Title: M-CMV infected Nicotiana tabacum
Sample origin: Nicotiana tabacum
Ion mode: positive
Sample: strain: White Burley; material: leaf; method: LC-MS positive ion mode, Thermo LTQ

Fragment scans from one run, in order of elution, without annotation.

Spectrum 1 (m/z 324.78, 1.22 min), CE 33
97.04,4
99.99,15
111.88,5
132.27,9
133.02,4
163.13,100
179.30,6
209.97,3
218.11,3
243.32,3
245.64,3
263.23,3
265.46,7
270.98,3
277.30,8
278.09,3
280.21,10
288.55,13
289.90,8
292.04,48
292.96,26
295.51,4
296.67,3
297.91,4
304.77,3
305.99,50
307.13,59
308.23,10

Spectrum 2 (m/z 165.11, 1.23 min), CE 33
80.01,1
80.88,1
83.83,6
84.94,6
94.00,1
94.98,2
105.92,20
106.94,45
108.00,2
119.84,3
121.05,9
130.02,2
131.06,12
132.11,22
133.00,100
134.12,5
165.17,1

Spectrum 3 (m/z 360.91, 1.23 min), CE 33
115.10,2
161.00,3
162.10,2
163.08,100
163.96,2
168.26,4
212.75,5
214.14,3
219.06,11
225.87,2
259.26,4
263.20,3
264.37,2
271.89,2
287.06,2
299.80,3
307.03,2
312.95,2
313.96,4
315.08,2
317.16,2
318.36,2
324.73,58
325.68,4
342.00,13
342.92,35
344.07,22
351.97,5

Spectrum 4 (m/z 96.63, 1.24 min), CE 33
78.99,1
96.91,100

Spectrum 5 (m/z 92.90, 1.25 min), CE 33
61.13,4
74.19,3
74.95,1
82.99,2
92.88,100

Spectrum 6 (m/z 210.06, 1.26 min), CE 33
175.01,5
192.93,100

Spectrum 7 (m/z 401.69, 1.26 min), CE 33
130.16,10
145.14,17
157.14,14
175.07,13
182.11,11
192.79,23
205.13,63
210.04,75
211.80,12
215.16,31
223.07,12
265.03,12
277.62,11
279.12,17
284.79,11
300.14,32
301.61,13
305.40,18
339.18,32
340.36,14
355.39,20
357.32,18
362.47,10
367.08,13
369.02,18
383.05,100
384.20,60
385.19,64

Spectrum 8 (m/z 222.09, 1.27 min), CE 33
112.97,11
142.94,1
168.99,10
186.84,100
203.30,2
204.05,8
204.76,17

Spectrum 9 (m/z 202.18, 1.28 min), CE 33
61.89,8
83.97,1
101.93,100
102.86,2
122.99,2
146.02,11
184.16,2
185.18,1

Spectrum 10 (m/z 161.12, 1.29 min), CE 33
100.06,1
118.06,4
119.04,1
130.07,1
142.04,1
143.04,1
145.96,1
159.15,1
161.00,100

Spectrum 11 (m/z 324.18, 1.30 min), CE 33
163.11,1
277.15,2
291.98,24
305.20,2
307.00,100

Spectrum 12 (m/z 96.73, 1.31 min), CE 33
68.09,1
96.98,100

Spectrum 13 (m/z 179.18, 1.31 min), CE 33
119.97,4
129.98,7
131.98,100
133.00,10
133.98,1
147.96,11
160.96,5
161.98,5

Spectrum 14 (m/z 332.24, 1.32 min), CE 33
108.08,2
136.00,1
151.87,6
170.05,9
314.14,100
315.09,12

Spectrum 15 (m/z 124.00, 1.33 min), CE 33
106.89,100
123.96,22

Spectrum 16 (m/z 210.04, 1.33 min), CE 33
174.88,5
177.77,4
192.85,100

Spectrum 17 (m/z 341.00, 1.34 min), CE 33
119.99,3
143.98,2
161.49,34
162.12,100
163.21,9
164.18,2
179.15,4
188.84,1
209.13,1
228.23,1
234.87,1
239.08,1
258.42,1
278.50,1
279.21,6
285.37,1
294.14,3
295.11,2
307.91,5
308.93,9
321.56,4
322.28,13
323.24,61
323.97,75
325.18,8
326.05,1
331.86,2

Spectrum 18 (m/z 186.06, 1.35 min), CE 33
139.17,2
140.07,23
168.18,7
169.00,100

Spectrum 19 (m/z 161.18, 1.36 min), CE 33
106.01,5
106.99,26
107.95,1
117.98,2
130.01,2
131.93,6
144.00,100
144.99,3
146.06,1
161.02,23

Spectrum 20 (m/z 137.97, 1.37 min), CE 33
120.95,100

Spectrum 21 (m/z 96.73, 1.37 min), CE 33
69.01,1
96.92,100

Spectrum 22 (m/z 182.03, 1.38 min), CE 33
132.91,3
134.02,5
134.95,2
135.95,23
164.97,100

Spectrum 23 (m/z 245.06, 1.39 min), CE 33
112.77,100

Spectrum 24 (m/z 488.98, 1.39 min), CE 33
245.07,100
470.20,1

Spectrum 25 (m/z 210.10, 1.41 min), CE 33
174.96,6
177.91,11
192.93,100

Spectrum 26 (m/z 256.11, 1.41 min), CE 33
238.88,100

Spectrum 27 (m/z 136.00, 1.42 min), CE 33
88.88,7
106.96,2
118.89,100
135.96,23

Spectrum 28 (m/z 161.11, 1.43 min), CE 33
99.95,2
105.78,5
106.87,26
117.91,2
129.95,4
131.96,8
133.02,1
141.97,2
142.91,4
143.99,100
146.02,3
161.03,10

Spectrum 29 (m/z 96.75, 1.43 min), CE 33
54.94,1
68.95,1
96.93,100

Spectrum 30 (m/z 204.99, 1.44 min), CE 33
149.00,3
169.00,4
170.00,16
174.08,1
186.12,26
187.20,62
188.09,100
